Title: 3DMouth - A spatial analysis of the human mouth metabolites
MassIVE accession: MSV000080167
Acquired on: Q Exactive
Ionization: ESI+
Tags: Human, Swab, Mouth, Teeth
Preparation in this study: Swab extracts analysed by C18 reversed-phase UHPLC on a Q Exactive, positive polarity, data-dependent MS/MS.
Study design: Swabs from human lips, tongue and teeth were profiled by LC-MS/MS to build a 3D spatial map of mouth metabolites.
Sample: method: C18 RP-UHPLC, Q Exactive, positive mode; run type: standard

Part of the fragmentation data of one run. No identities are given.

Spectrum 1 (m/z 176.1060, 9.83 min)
82.0531	0.427
93.0452	0.090
94.0530	0.186
95.0608	0.256
108.0685	0.109
134.0713	0.565
135.0791	1.000
136.0858	0.126
161.0820	0.105
176.1057	0.684

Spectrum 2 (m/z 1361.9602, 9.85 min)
89.0604	0.014
103.0757	0.190
104.0791	0.015
147.1025	0.052
309.2813	0.067
310.2846	0.043
311.2885	0.043
1079.7047	0.051
1080.7131	0.022
1361.9619	1.000

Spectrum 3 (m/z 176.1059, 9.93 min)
82.0531	0.409
93.0452	0.087
94.0530	0.163
95.0608	0.263
108.0685	0.102
134.0713	0.541
135.0791	1.000
136.0858	0.123
161.0820	0.101
176.1057	0.704

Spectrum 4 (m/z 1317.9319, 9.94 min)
89.0606	0.010
95.0168	0.011
103.0757	0.116
147.1026	0.031
309.2793	0.054
310.2818	0.054
311.2881	0.029
1035.6785	0.051
1036.6891	0.029
1317.9351	1.000

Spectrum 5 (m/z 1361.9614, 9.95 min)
89.0605	0.020
103.0757	0.189
147.1022	0.027
309.2811	0.065
310.2833	0.055
311.2853	0.028
746.0117	0.017
1079.7140	0.025
1080.7314	0.023
1361.9618	1.000

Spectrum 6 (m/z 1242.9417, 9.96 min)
81.0704	0.041
89.0602	0.047
95.0858	0.049
103.0757	0.084
283.2627	1.000
284.2661	0.164
309.2782	0.705
310.2816	0.143

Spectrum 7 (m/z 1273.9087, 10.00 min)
89.0605	0.021
103.0756	0.100
133.0866	0.006
147.1022	0.026
309.2791	0.040
310.2830	0.046
311.2858	0.019
991.6577	0.043
992.6633	0.023
1273.9104	1.000

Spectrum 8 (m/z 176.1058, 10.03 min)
82.0531	0.391
93.0452	0.082
94.0530	0.169
95.0608	0.245
108.0685	0.104
134.0713	0.553
135.0791	1.000
136.0858	0.119
161.0820	0.099
176.1057	0.705

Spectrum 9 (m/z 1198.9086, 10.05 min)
89.0603	0.041
95.0860	0.049
103.0757	0.066
283.2629	1.000
284.2664	0.166
309.2785	0.710
310.2819	0.137

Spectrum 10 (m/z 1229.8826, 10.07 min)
89.0603	0.014
95.0166	0.008
103.0757	0.157
147.1025	0.033
309.2812	0.032
310.2846	0.027
311.2873	0.031
947.6245	0.048
948.6298	0.027
1229.8833	1.000

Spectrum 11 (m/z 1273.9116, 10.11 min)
89.0603	0.010
103.0757	0.105
147.1024	0.021
309.2809	0.035
310.2847	0.031
311.2861	0.012
699.1119	0.007
991.6567	0.041
992.6672	0.026
1273.9098	1.000

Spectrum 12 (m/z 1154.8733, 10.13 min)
95.0859	0.042
103.0756	0.072
283.2627	1.000
284.2659	0.147
309.2782	0.682
310.2817	0.133
